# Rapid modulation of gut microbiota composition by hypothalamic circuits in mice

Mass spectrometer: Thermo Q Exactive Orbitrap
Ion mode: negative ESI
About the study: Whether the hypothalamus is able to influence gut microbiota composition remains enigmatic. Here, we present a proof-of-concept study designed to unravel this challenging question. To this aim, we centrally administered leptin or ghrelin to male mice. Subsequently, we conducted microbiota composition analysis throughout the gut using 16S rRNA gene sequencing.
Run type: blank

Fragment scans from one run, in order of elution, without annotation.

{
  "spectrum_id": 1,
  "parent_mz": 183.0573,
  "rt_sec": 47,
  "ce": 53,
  "data": {"68.9959": 100,"112.9871": 31}
}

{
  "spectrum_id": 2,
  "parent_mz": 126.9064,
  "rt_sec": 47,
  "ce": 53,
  "data": {"70.8986": 1,"82.9466": 19,"91.9920": 3,"93.1020": 1,"126.9065": 100}
}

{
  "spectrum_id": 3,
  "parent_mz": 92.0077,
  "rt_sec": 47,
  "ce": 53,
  "data": {"59.1164": 100,"64.9483": 95,"65.8919": 100}
}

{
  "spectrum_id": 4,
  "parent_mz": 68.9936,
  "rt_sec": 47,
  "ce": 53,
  "data": {"54.5382": 100,"61.9916": 79}
}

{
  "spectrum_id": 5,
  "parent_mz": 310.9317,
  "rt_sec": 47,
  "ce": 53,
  "data": {"57.0762": 7,"68.9959": 12,"79.9578": 30,"82.9466": 100,"119.0519": 43,"126.9065": 23,"126.9371": 18,"183.0138": 48,"208.8344": 8}
}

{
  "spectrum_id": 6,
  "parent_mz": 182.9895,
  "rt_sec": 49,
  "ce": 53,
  "data": {"68.9959": 100,"112.9871": 30}
}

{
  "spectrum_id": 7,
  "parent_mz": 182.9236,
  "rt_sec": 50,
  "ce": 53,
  "data": {"68.9958": 100,"112.9870": 53}
}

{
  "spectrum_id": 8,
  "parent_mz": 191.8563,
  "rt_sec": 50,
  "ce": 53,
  "data": {"61.9651": 3,"61.9883": 100,"66.0098": 44,"91.9924": 4,"145.8635": 56,"157.1071": 4,"163.8741": 29,"191.8566": 7}
}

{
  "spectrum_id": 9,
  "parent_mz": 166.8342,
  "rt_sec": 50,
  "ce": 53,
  "data": {"68.9958": 100,"166.8343": 5}
}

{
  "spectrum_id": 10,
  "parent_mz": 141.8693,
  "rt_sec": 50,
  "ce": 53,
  "data": {"56.2687": 52,"61.1081": 47,"65.5573": 51,"67.2826": 49,"85.3387": 55,"91.9905": 73,"118.1692": 57,"141.8695": 100}
}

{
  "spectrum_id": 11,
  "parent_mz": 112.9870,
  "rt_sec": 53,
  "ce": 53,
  "data": {"68.9959": 100,"112.9871": 3}
}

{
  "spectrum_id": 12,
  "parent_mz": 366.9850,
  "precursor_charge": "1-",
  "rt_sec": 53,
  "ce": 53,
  "data": {"68.9959": 100,"112.9871": 36,"182.9895": 9}
}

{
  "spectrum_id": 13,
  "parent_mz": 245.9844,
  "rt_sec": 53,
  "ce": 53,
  "data": {"61.9883": 100}
}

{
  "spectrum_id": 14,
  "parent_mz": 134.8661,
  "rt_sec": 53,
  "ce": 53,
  "data": {"68.9960": 3,"89.0938": 1,"90.9250": 1,"91.9907": 2,"99.9269": 10,"134.8668": 100}
}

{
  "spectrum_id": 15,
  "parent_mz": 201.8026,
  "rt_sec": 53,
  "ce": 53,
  "data": {"61.9883": 6,"69.9498": 5,"99.9271": 8,"163.1747": 7,"164.8374": 100,"166.8345": 36,"201.8024": 33}
}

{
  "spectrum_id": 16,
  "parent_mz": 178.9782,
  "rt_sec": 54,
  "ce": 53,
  "data": {"84.9912": 100,"90.9255": 7,"91.9890": 5,"154.0734": 7,"157.9214": 6,"158.9523": 14}
}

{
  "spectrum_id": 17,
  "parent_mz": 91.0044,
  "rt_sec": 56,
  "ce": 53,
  "data": {"59.8463": 93,"62.7650": 100}
}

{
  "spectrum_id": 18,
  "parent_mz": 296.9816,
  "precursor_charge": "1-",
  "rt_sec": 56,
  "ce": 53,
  "data": {"68.9959": 100,"112.9871": 19}
}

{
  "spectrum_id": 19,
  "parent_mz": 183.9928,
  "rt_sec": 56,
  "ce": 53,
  "data": {"68.9958": 100,"69.9992": 52,"112.9870": 14,"113.9904": 28}
}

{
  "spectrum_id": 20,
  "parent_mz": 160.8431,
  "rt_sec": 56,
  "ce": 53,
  "data": {"91.9916": 1,"160.8434": 100}
}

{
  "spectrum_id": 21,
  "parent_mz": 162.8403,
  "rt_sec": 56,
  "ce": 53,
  "data": {"61.9884": 2,"118.9939": 3,"159.9044": 1,"162.8405": 100}
}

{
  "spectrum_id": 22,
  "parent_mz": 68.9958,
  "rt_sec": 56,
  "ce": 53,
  "data": {"51.4613": 83,"54.0156": 100}
}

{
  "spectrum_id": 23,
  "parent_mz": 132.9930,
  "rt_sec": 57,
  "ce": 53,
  "data": {"68.9958": 100,"112.9871": 18}
}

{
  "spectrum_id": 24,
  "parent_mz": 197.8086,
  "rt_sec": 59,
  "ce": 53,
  "data": {"61.9883": 35,"160.8432": 39,"162.8404": 100,"197.8088": 32}
}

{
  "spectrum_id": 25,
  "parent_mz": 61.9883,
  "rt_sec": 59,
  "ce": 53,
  "data": {"61.9883": 100}
}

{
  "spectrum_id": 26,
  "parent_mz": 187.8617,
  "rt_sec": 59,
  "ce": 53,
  "data": {"61.9884": 100,"141.8694": 64,"159.8800": 47,"187.8622": 8}
}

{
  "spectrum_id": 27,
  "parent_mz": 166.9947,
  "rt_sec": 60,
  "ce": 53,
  "data": {"68.9958": 100,"166.9951": 3}
}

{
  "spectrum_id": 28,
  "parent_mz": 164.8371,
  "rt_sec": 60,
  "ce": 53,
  "data": {"56.0605": 2,"67.0133": 2,"91.9895": 4,"96.9611": 2,"164.8374": 100}
}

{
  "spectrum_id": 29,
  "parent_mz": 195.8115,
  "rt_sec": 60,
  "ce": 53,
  "data": {"61.9884": 100,"91.9886": 35,"160.8436": 38,"195.8116": 18}
}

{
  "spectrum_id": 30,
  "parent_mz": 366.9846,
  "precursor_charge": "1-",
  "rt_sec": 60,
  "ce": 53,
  "data": {"53.8936": 5,"57.0415": 5,"57.9056": 5,"68.9959": 100,"69.9993": 29,"91.9882": 7,"91.9932": 10,"112.9872": 17,"113.9906": 6,"156.9901": 6}
}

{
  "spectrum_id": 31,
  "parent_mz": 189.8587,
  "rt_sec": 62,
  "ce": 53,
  "data": {"61.9884": 100,"143.8665": 72,"161.8771": 50,"189.8592": 7}
}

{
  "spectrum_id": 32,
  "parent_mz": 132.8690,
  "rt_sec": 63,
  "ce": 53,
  "data": {"68.9958": 45,"112.9871": 7,"132.8693": 100}
}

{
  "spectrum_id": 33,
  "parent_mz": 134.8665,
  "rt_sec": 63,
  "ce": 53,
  "data": {"91.9884": 1,"91.9932": 1,"134.8668": 100}
}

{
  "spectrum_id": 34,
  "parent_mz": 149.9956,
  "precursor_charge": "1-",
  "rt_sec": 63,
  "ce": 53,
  "data": {"60.9170": 16,"62.9653": 15,"91.9913": 28,"102.0208": 15,"106.0059": 52,"144.0786": 18,"149.9954": 100}
}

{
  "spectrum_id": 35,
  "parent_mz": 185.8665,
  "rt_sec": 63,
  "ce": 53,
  "data": {"57.9756": 3,"61.9883": 100,"71.9042": 2,"91.9897": 2,"139.8742": 60,"139.9039": 5,"157.8848": 41,"163.1918": 2,"178.9423": 2,"185.8665": 5}
}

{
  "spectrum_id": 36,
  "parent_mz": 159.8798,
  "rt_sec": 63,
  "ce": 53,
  "data": {"57.9757": 5,"61.9884": 16,"62.0153": 4,"70.0818": 4,"91.9888": 6,"117.9087": 5,"141.8695": 100,"159.8801": 71}
}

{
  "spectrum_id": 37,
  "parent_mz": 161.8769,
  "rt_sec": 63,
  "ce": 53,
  "data": {"61.9883": 17,"143.8664": 100,"161.8770": 97}
}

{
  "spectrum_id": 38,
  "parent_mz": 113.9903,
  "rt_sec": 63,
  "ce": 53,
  "data": {"68.9959": 98,"69.9993": 100,"101.0723": 6,"104.9392": 7,"107.9033": 6,"113.9910": 9}
}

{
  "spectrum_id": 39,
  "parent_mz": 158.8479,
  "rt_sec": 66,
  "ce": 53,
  "data": {"55.9746": 4,"64.9718": 5,"68.9958": 38,"91.9913": 10,"158.8479": 100}
}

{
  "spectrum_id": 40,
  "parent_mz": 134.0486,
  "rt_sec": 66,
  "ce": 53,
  "data": {"65.0145": 7,"68.9961": 4,"69.9993": 4,"80.9659": 4,"81.0041": 4,"92.0264": 21,"107.0377": 48,"134.0486": 100}
}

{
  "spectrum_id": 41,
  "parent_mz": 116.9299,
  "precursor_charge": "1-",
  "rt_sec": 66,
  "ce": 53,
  "data": {"73.0299": 11,"91.9899": 4,"99.9269": 100,"116.9301": 53}
}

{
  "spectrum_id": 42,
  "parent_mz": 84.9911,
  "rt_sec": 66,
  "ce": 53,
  "data": {"57.5123": 3,"65.4101": 4,"69.9077": 3,"84.9913": 100}
}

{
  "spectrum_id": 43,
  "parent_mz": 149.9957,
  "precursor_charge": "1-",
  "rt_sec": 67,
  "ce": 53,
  "data": {"53.9273": 83,"55.6033": 71,"71.4549": 67,"79.2487": 78,"91.9920": 100}
}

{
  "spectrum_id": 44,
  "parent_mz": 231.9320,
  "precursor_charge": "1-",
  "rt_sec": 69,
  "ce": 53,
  "data": {"61.9883": 80,"84.9391": 7,"99.9268": 100,"100.9343": 7,"115.9220": 17,"116.9300": 14,"187.9434": 13,"209.8888": 4}
}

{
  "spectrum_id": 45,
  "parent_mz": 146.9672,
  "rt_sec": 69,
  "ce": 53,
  "data": {"61.9883": 100}
}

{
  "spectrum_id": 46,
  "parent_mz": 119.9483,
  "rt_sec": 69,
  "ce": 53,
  "data": {"61.9883": 100,"91.9927": 3}
}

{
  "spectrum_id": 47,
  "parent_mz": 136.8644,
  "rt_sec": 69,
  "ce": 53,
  "data": {"60.9280": 3,"65.9986": 35,"79.9582": 8,"80.9657": 24,"92.9212": 9,"93.0355": 6,"99.9270": 6,"136.8642": 100}
}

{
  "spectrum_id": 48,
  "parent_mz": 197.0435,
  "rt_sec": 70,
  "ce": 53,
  "data": {"61.9883": 100,"64.9322": 3,"68.9958": 29,"84.0415": 2,"91.9909": 3,"126.0733": 3,"134.8658": 4,"145.9384": 3,"160.8442": 3,"160.9258": 3,"162.8405": 8}
}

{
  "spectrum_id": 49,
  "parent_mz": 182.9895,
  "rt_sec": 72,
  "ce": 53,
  "data": {"68.9958": 100,"112.9871": 27}
}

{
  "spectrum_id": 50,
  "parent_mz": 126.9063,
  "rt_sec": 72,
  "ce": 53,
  "data": {"82.9466": 7,"91.9917": 1,"126.9066": 100}
}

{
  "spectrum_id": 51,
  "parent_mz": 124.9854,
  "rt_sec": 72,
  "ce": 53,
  "data": {"61.9883": 100,"91.9896": 3}
}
